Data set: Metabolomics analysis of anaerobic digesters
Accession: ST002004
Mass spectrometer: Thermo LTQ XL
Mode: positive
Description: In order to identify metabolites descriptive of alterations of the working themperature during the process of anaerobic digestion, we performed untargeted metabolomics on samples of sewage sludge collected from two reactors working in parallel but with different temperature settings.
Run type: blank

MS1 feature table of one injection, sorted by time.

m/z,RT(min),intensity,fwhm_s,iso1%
95.060,4.66,5.4e3,5,-
59.060,4.68,3.3e5,6,-
268.096,4.68,1.1e4,24,-
269.099,4.68,6.5e3,5,-
158.153,4.69,4.6e3,25,-
286.099,4.71,6.1e3,16,-
88.075,4.72,3.7e5,12,-
114.091,4.72,1.5e4,84,-
64.016,4.72,7.3e3,6,-
284.221,4.72,6.4e3,11,-
89.034,4.72,5.2e3,18,-
59.060,4.74,3.3e5,10,-
377.326,4.74,5.2e3,22,-
168.068,4.74,4.8e3,76,-
114.091,4.77,1.6e4,80,-
171.149,4.79,7.2e4,8,-
105.042,4.82,1.6e4,41,-
326.067,4.82,1.0e4,22,-
64.015,4.82,9.4e3,17,-
89.079,4.82,9.1e3,19,-
373.350,4.82,7.9e3,14,-
80.993,4.82,7.4e3,9,-
435.249,4.82,7.2e3,8,-
59.060,4.85,3.0e5,6,-
380.336,4.85,6.3e3,26,-
124.087,4.87,1.1e4,10,-
82.052,4.87,5.0e3,15,-
88.075,4.88,3.4e5,6,-
96.921,4.88,9.3e3,10,-
139.914,4.90,7.6e3,31,-
164.110,4.91,2.1e5,11,5
452.393,4.91,7.8e3,64,-
268.098,4.91,6.1e3,7,-
95.060,4.91,4.8e3,26,-
59.060,4.93,3.8e5,8,-
463.302,4.93,4.7e3,17,-
350.326,4.96,1.0e4,41,-
165.113,4.96,8.2e3,5,-
547.402,4.96,4.9e3,51,-
120.966,4.96,4.7e3,10,-
246.206,4.98,1.2e4,140,-
95.024,4.98,6.1e3,71,-
145.097,4.98,5.9e3,9,-
336.310,4.98,5.3e3,13,-
239.105,4.98,5.1e3,18,-
286.127,4.98,4.6e3,8,-
88.075,4.99,3.7e5,14,-
325.072,4.99,1.4e4,17,-
483.407,4.99,5.9e3,17,-
373.350,4.99,5.3e3,6,-
289.112,5.01,5.7e3,65,-
64.016,5.01,5.3e3,8,-
286.124,5.02,8.6e3,8,-
193.143,5.04,7.8e3,11,-
123.092,5.05,1.3e4,9,-
286.094,5.05,4.5e3,7,-
164.110,5.07,2.3e5,8,-
67.029,5.07,4.6e3,26,-
325.072,5.09,1.7e4,8,-
286.105,5.09,1.4e4,7,-
138.077,5.09,4.5e3,40,-
101.070,5.10,6.1e4,116,-
286.121,5.10,1.7e4,10,-
364.342,5.10,6.0e3,8,-
309.098,5.10,4.4e3,8,-
371.298,5.12,1.1e4,10,-
227.127,5.15,6.5e3,42,-
81.044,5.16,1.0e4,10,-
523.301,5.16,5.8e3,13,-
152.959,5.18,1.4e4,5,-
326.067,5.18,1.4e4,10,-
570.456,5.18,7.9e3,62,-
112.050,5.18,5.2e3,24,-
104.992,5.19,1.8e4,7,-
173.078,5.19,4.8e3,7,-
81.520,5.19,4.6e3,7,-
406.202,5.21,9.3e3,32,-
82.052,5.21,7.6e3,34,-
286.124,5.22,9.4e3,8,-
60.044,5.24,3.6e5,6,-
171.148,5.24,7.9e4,100,-
144.981,5.24,2.7e4,77,-
526.430,5.24,1.1e4,47,-
143.081,5.24,9.7e3,26,-
547.402,5.24,5.4e3,17,-
288.116,5.26,1.0e4,38,-
81.044,5.26,8.5e3,10,-
593.201,5.26,5.5e3,14,-
370.295,5.27,3.8e4,290,-
165.113,5.27,1.5e4,19,-
482.404,5.27,1.4e4,83,-
459.350,5.30,1.4e4,22,-
286.107,5.32,1.6e4,6,-
326.066,5.32,1.5e4,24,-
98.918,5.32,5.0e3,15,-
268.103,5.33,1.9e4,34,-
228.195,5.33,8.7e3,49,-
286.098,5.33,7.7e3,26,-
61.047,5.33,4.6e3,7,-
399.999,5.35,8.9e3,23,-
325.072,5.37,1.9e4,18,-
468.388,5.38,8.5e3,20,-
210.079,5.38,7.7e3,48,-
206.024,5.38,5.6e3,8,-
414.321,5.40,4.1e4,298,-
182.948,5.40,2.0e4,21,-
104.992,5.40,1.3e4,16,-
553.207,5.41,1.1e4,34,-
356.352,5.41,7.2e3,42,-
556.440,5.41,6.1e3,16,-
215.125,5.41,4.5e3,23,-
268.096,5.43,2.0e4,6,-
286.106,5.43,1.8e4,62,-
166.106,5.43,1.6e4,4,-
275.277,5.43,1.0e4,13,-
590.425,5.43,9.8e3,31,-
125.070,5.43,7.3e3,13,-
56.049,5.43,7.1e3,20,-
129.076,5.43,6.4e3,25,-
194.641,5.43,6.3e3,11,-
408.368,5.43,6.1e3,18,-
199.188,5.44,8.2e3,16,-
189.052,5.44,4.7e3,9,-
286.128,5.46,7.6e3,25,-
268.103,5.47,2.1e4,31,-
288.117,5.47,1.3e4,26,-
165.113,5.47,1.3e4,8,-
122.096,5.47,6.6e3,41,-
61.047,5.47,6.4e3,8,-
113.045,5.47,6.2e3,28,-
88.075,5.49,3.6e5,22,-
120.966,5.49,1.3e4,16,-
435.250,5.49,9.2e3,52,-
289.114,5.49,8.4e3,8,-
79.029,5.49,6.8e3,25,-
438.378,5.50,1.5e4,13,-
571.219,5.50,1.3e4,42,-
164.113,5.50,6.3e3,10,-
101.071,5.52,8.2e4,25,-
459.352,5.52,6.5e3,7,-
244.190,5.52,5.9e3,8,-
95.023,5.52,5.2e3,6,-
286.120,5.53,2.6e4,31,-
89.034,5.53,6.2e3,50,-
286.107,5.55,2.5e4,29,-
105.042,5.55,2.4e4,34,-
415.324,5.55,9.9e3,37,-
483.408,5.55,5.5e3,16,-
145.097,5.55,5.2e3,20,-
364.091,5.57,9.7e3,36,-
268.097,5.58,2.0e4,5,30
163.132,5.58,4.8e3,7,-
146.980,5.60,1.4e4,63,-
286.099,5.60,7.8e3,21,-
80.947,5.60,6.7e3,12,-
227.127,5.60,5.4e3,12,-
609.174,5.63,1.4e4,37,-
114.893,5.63,9.5e3,26,-
512.414,5.63,7.3e3,13,-
111.066,5.64,5.8e4,27,-
165.113,5.64,1.9e4,12,-
166.974,5.64,1.3e4,33,-
82.026,5.64,7.8e3,12,-
88.075,5.66,2.9e5,6,-
168.933,5.66,1.2e4,29,-
397.294,5.66,1.0e4,6,-
95.024,5.66,5.8e3,17,-
364.342,5.66,5.7e3,14,-
60.044,5.67,3.2e5,6,-
325.072,5.67,2.3e4,29,-
326.067,5.69,2.1e4,23,-
309.099,5.70,7.0e3,6,-
140.001,5.72,2.5e4,33,-
60.044,5.73,3.3e5,15,-
553.208,5.73,1.1e4,15,-
181.028,5.75,2.5e4,32,-
105.042,5.75,2.2e4,15,-
284.221,5.75,9.5e3,52,-
286.126,5.75,6.4e3,8,-
122.096,5.75,6.1e3,17,-
316.321,5.75,5.1e3,8,-
268.098,5.76,1.6e4,14,-
83.060,5.78,3.3e4,87,-
267.171,5.78,1.2e4,56,-
375.250,5.78,1.1e4,22,-
82.052,5.78,5.2e3,18,-
610.178,5.78,5.0e3,7,-
286.254,5.78,4.5e3,8,-
88.075,5.80,2.8e5,13,-
286.122,5.80,1.8e4,21,-
164.106,5.80,7.6e3,18,-
81.987,5.83,5.9e4,30,-
80.993,5.83,1.2e4,19,-
309.098,5.83,8.6e3,41,-
286.129,5.83,8.3e3,14,-
452.394,5.83,7.3e3,54,-
79.991,5.83,6.5e3,6,-
153.063,5.84,5.3e3,22,-
285.973,5.84,4.6e3,15,-
105.042,5.86,2.2e4,6,-
